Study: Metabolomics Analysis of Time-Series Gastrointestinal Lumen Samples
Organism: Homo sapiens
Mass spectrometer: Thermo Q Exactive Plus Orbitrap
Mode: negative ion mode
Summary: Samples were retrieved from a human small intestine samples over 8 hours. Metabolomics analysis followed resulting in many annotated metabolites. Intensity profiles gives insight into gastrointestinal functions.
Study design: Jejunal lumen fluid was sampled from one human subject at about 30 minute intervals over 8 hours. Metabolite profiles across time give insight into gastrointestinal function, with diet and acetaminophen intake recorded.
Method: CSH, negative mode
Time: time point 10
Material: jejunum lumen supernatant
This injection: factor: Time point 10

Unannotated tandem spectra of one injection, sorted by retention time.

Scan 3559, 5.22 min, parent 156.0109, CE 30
"m/z","intensity (%)"
"156.0109","100"
"92.0489","50"
"79.9794","4"
"78.9717","2"

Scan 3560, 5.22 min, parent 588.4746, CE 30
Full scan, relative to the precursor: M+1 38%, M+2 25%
"m/z","intensity (%)"
"552.4960","100"
"104.0211","28"
"245.1671","28"
"128.8572","27"
"162.0095","26"

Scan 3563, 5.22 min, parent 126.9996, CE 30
"m/z","intensity (%)"
"85.0440","100"
"80.0087","98"
"115.8401","96"
"77.9321","95"
"71.0049","94"
"96.9944","93"
"117.9728","92"
"97.1173","92"
"109.8562","87"
"83.0408","87"
"87.0987","80"
"89.9035","79"
"122.8363","77"
"93.9058","77"
"109.0456","76"
"83.9743","75"
"77.9983","74"

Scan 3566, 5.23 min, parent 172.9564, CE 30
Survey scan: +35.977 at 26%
"m/z","intensity (%)"
"154.9457","100"
"172.9563","20"

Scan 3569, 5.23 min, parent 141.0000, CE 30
"m/z","intensity (%)"
"95.4958","100"

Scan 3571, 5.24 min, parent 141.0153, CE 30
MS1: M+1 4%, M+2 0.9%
"m/z","intensity (%)"
"117.7162","100"
"91.0512","97"
"80.3474","93"
"73.2765","89"

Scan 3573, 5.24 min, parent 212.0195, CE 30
"m/z","intensity (%)"
"148.1115","100"
"146.0959","43"
"92.0491","30"
"141.0000","30"
"136.0421","24"
"156.0111","21"
"134.0264","7"

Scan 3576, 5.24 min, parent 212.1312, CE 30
"m/z","intensity (%)"
"148.1115","100"
"146.0958","51"
"140.9997","35"
"92.0490","31"
"136.0421","22"
"156.0107","22"

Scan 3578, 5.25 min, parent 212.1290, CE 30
"m/z","intensity (%)"
"148.1115","100"
"146.0959","51"
"140.9998","34"
"92.0489","31"
"136.0421","23"
"156.0109","22"
"134.0265","5"

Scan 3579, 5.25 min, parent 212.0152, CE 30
"m/z","intensity (%)"
"148.1115","100"
"146.0958","48"
"140.9999","35"
"92.0489","31"
"136.0422","26"
"156.0108","21"
"134.0267","6"

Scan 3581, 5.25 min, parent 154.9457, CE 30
"m/z","intensity (%)"
"154.9457","100"
"72.9915","1"
"134.9732","1"
"127.0037","1"
"78.9038","1"
"124.0679","1"

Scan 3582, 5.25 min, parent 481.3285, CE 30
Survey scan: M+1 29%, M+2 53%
"m/z","intensity (%)"
"304.2088","100"
"391.2317","40"
"348.9783","27"
"130.0758","24"
"456.3425","22"
"230.7769","22"

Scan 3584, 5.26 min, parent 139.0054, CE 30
"m/z","intensity (%)"
"96.9585","100"
"139.0061","26"
"99.6468","4"
"117.4382","4"
"75.1215","3"

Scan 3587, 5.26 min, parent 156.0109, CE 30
"m/z","intensity (%)"
"156.0109","100"
"92.0490","46"
"78.9718","3"
"79.9795","1"

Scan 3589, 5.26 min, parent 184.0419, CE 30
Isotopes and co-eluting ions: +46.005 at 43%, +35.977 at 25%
"m/z","intensity (%)"
"184.0420","100"
"166.0315","10"
"76.9684","6"
"94.9791","2"
"182.0266","2"
"168.0472","1"
"136.0320","1"

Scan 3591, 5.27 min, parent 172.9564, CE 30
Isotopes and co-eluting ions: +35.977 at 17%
"m/z","intensity (%)"
"154.9457","100"
"172.9564","20"

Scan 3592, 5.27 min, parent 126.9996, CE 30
"m/z","intensity (%)"
"125.2571","100"
"72.9806","86"

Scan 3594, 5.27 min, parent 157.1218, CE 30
"m/z","intensity (%)"
"157.1219","100"
"113.9246","47"
"98.9376","11"
"93.0519","7"
"113.0956","3"
"98.8796","3"
"96.9749","3"

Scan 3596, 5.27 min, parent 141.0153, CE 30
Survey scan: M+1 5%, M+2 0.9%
"m/z","intensity (%)"
"106.4547","100"
"88.4351","91"

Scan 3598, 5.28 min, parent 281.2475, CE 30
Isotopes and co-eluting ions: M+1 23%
"m/z","intensity (%)"
"281.2475","100"

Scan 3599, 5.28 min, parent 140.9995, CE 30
"m/z","intensity (%)"
"133.8849","100"
"90.9172","96"
"127.9675","90"
"70.9190","89"
"94.8892","86"
"125.8354","84"
"79.0843","83"
"123.1652","82"
"84.0172","79"
"117.8484","78"
"83.0058","77"
"94.0094","68"

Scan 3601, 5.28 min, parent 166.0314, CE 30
"m/z","intensity (%)"
"134.7036","100"
"110.4035","90"
"155.0968","87"

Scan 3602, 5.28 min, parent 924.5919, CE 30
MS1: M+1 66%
"m/z","intensity (%)"
"141.0152","100"
"768.5473","5"
"130.8777","4"
"235.8677","4"
"527.8637","4"
"192.0710","4"
"70.9299","3"

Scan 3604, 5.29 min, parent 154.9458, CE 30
"m/z","intensity (%)"
"154.9458","100"
"72.9911","1"

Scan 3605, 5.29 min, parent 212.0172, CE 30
"m/z","intensity (%)"
"148.1116","100"
"146.0959","47"
"92.0489","33"
"140.9999","31"
"136.0419","23"
"156.0108","21"
"134.0266","5"

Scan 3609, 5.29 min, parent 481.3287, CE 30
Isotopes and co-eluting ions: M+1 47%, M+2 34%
"m/z","intensity (%)"
"391.2329","100"
"304.1967","99"
"304.2298","95"
"418.9585","62"
"473.4515","57"

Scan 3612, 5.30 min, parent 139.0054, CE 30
"m/z","intensity (%)"
"96.9584","100"
"139.0053","29"
"126.0316","4"

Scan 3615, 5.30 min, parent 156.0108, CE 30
"m/z","intensity (%)"
"156.0109","100"
"92.0489","48"
"79.9794","3"
"78.9718","3"

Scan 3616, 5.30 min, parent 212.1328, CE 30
"m/z","intensity (%)"
"148.1116","100"
"146.0959","45"
"140.9997","32"
"92.0489","32"
"136.0422","23"
"156.0110","23"
"134.0264","6"

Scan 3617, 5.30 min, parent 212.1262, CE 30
"m/z","intensity (%)"
"148.1116","100"
"146.0959","45"
"140.9998","38"
"92.0490","29"
"136.0421","23"
"156.0110","22"
"134.0262","6"
"212.1229","5"

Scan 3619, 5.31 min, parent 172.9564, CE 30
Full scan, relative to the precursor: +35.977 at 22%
"m/z","intensity (%)"
"154.9458","100"
"172.9564","20"
"76.9684","2"

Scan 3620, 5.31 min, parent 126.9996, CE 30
"m/z","intensity (%)"
"111.4625","100"
"104.2806","87"
"96.3107","82"

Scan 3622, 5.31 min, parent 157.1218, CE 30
"m/z","intensity (%)"
"157.1218","100"
"113.9246","64"
"98.9375","14"
"93.0522","6"
"96.9748","4"
"75.0074","2"

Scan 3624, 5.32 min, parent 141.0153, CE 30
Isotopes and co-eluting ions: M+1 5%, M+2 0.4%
"m/z","intensity (%)"
"82.9919","100"
"127.9249","97"
"90.9305","91"
"92.8698","86"
"83.0417","85"
"83.0554","85"
"125.1247","85"
"102.9551","83"
"71.9438","81"
"116.0089","81"
"132.9838","77"
"112.9305","76"
"127.0035","75"
"92.0356","74"
"89.0193","69"

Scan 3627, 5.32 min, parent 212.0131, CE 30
"m/z","intensity (%)"
"148.1116","100"
"146.0959","44"
"141.0001","33"
"92.0489","33"
"136.0423","25"
"156.0111","20"
"134.0267","5"

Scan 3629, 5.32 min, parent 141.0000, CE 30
"m/z","intensity (%)"
"88.1773","100"
"74.8278","94"
"116.5700","92"
"72.4021","90"
"89.0960","85"

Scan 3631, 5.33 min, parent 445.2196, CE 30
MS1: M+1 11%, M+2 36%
"m/z","intensity (%)"
"331.2652","100"
"313.2546","57"
"415.3031","16"
"191.0547","14"

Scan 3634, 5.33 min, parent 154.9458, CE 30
"m/z","intensity (%)"
"154.9458","100"
"72.9917","1"
"109.9082","1"
"92.0249","1"
"130.9232","1"

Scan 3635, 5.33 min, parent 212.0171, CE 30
"m/z","intensity (%)"
"148.1116","100"
"146.0959","43"
"141.0001","30"
"92.0491","29"
"156.0111","24"
"136.0422","24"
"134.0266","6"

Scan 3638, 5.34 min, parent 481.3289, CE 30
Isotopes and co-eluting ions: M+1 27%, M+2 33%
"m/z","intensity (%)"
"304.2044","100"
"391.2326","36"
"326.6954","24"
"103.5583","21"
